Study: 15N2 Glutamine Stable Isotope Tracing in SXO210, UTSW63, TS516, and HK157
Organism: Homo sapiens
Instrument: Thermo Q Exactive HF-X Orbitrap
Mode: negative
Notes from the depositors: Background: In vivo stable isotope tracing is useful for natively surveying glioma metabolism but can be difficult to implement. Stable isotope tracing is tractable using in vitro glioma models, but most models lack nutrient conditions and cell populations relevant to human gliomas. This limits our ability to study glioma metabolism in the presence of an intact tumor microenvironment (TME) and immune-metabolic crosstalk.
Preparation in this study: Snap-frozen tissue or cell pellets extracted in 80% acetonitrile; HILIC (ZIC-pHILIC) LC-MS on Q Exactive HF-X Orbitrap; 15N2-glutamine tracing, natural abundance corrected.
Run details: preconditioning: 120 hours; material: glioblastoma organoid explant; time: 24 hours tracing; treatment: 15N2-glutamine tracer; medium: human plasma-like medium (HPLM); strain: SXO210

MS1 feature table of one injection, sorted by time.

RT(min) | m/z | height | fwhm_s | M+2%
2.11 | 183.066 | 1.2e5 | 10 | -
2.11 | 126.019 | 1.2e5 | 13 | -
2.11 | 291.160 | 1.0e5 | 10 | -
2.13 | 297.134 | 6.0e5 | 15 | -
2.13 | 255.310 | 4.3e5 | 9 | -
2.13 | 93.034 | 4.1e5 | 13 | -
2.13 | 199.061 | 3.5e5 | 15 | -
2.13 | 130.957 | 3.4e5 | 26 | -
2.13 | 255.159 | 3.3e5 | 18 | -
2.13 | 164.980 | 2.7e5 | 14 | -
2.13 | 242.220 | 2.2e5 | 14 | -
2.13 | 227.092 | 2.1e5 | 31 | -
2.13 | 346.033 | 2.0e5 | 16 | -
2.13 | 205.087 | 2.0e5 | 16 | -
2.13 | 270.252 | 1.7e5 | 17 | -
2.13 | 288.058 | 1.7e5 | 14 | -
2.13 | 194.939 | 1.5e5 | 22 | -
2.13 | 239.140 | 1.4e5 | 17 | -
2.13 | 197.118 | 1.3e5 | 8 | -
2.13 | 237.099 | 1.2e5 | 7 | -
2.15 | 256.192 | 6.7e5 | 11 | -
2.15 | 333.207 | 3.9e5 | 22 | -
2.15 | 155.036 | 3.0e5 | 15 | -
2.15 | 225.113 | 2.4e5 | 28 | -
2.15 | 181.017 | 2.2e5 | 7 | -
2.15 | 213.077 | 2.1e5 | 27 | -
2.15 | 261.067 | 1.8e5 | 6 | -
2.15 | 307.112 | 1.7e5 | 10 | -
2.15 | 243.160 | 1.4e5 | 22 | -
2.17 | 210.064 | 4.2e5 | 13 | -
2.17 | 201.149 | 3.1e5 | 11 | -
2.17 | 165.023 | 2.9e5 | 9 | -
2.17 | 165.022 | 2.7e5 | 19 | -
2.17 | 135.947 | 2.3e5 | 21 | -
2.17 | 353.145 | 1.5e5 | 5 | -
2.17 | 300.205 | 1.4e5 | 15 | -
2.17 | 141.056 | 1.4e5 | 9 | -
2.19 | 320.135 | 6.1e5 | 14 | -
2.19 | 162.019 | 5.8e5 | 18 | -
2.19 | 190.948 | 4.6e5 | 7 | -
2.19 | 154.063 | 4.2e5 | 19 | -
2.19 | 240.160 | 2.3e5 | 25 | -
2.19 | 463.306 | 1.5e5 | 15 | -
2.19 | 227.165 | 1.1e5 | 23 | -
2.19 | 300.181 | 1.1e5 | 6 | -
2.21 | 185.045 | 5.8e5 | 10 | -
2.21 | 154.087 | 3.8e5 | 16 | -
2.21 | 213.186 | 3.3e5 | 25 | -
2.21 | 127.076 | 3.2e5 | 19 | -
2.21 | 330.988 | 2.4e5 | 8 | -
2.21 | 167.071 | 2.1e5 | 44 | -
2.21 | 115.939 | 2.1e5 | 27 | -
2.21 | 135.949 | 1.8e5 | 9 | -
2.21 | 203.034 | 1.7e5 | 6 | -
2.23 | 293.175 | 6.1e5 | 14 | -
2.23 | 262.095 | 6.0e5 | 11 | -
2.23 | 155.004 | 5.9e5 | 34 | -
2.23 | 105.000 | 3.4e5 | 50 | -
2.23 | 200.173 | 2.2e5 | 19 | -
2.23 | 135.916 | 2.2e5 | 14 | -
2.23 | 129.058 | 2.0e5 | 6 | -
2.23 | 434.335 | 1.7e5 | 15 | -
2.23 | 573.328 | 1.7e5 | 21 | -
2.23 | 302.132 | 1.6e5 | 6 | -
2.23 | 172.061 | 1.2e5 | 15 | -
2.25 | 351.184 | 7.3e5 | 21 | -
2.25 | 497.167 | 7.2e5 | 13 | -
2.25 | 278.152 | 5.7e5 | 8 | -
2.25 | 110.025 | 4.6e5 | 7 | -
2.25 | 181.992 | 3.8e5 | 15 | -
2.25 | 453.264 | 3.4e5 | 10 | -
2.25 | 184.002 | 3.1e5 | 13 | -
2.25 | 507.341 | 2.0e5 | 5 | -
2.25 | 316.108 | 1.9e5 | 7 | -
2.25 | 155.037 | 1.5e5 | 30 | -
2.25 | 571.348 | 1.4e5 | 13 | -
2.25 | 341.160 | 1.3e5 | 9 | -
2.25 | 193.090 | 1.2e5 | 7 | -
2.25 | 535.123 | 1.1e5 | 10 | -
2.25 | 183.066 | 1.1e5 | 8 | -
2.27 | 335.223 | 5.6e5 | 17 | -
2.27 | 199.097 | 5.4e5 | 10 | -
2.27 | 300.135 | 3.7e5 | 9 | -
2.27 | 183.102 | 3.7e5 | 26 | -
2.27 | 203.129 | 3.4e5 | 9 | -
2.27 | 258.171 | 3.1e5 | 9 | -
2.27 | 243.173 | 2.9e5 | 7 | -
2.27 | 519.149 | 2.6e5 | 18 | -
2.27 | 304.150 | 2.5e5 | 9 | -
2.27 | 324.179 | 2.3e5 | 8 | -
2.27 | 256.086 | 2.3e5 | 18 | -
2.27 | 329.233 | 2.3e5 | 16 | -
2.27 | 259.118 | 1.9e5 | 14 | -
2.27 | 349.202 | 1.5e5 | 9 | -
2.27 | 447.064 | 1.4e5 | 39 | -
2.27 | 176.056 | 1.4e5 | 13 | -
2.27 | 267.160 | 1.3e5 | 17 | -
2.27 | 134.865 | 1.3e5 | 13 | -
2.28 | 242.105 | 4.3e5 | 7 | -
2.28 | 79.957 | 3.8e5 | 15 | -
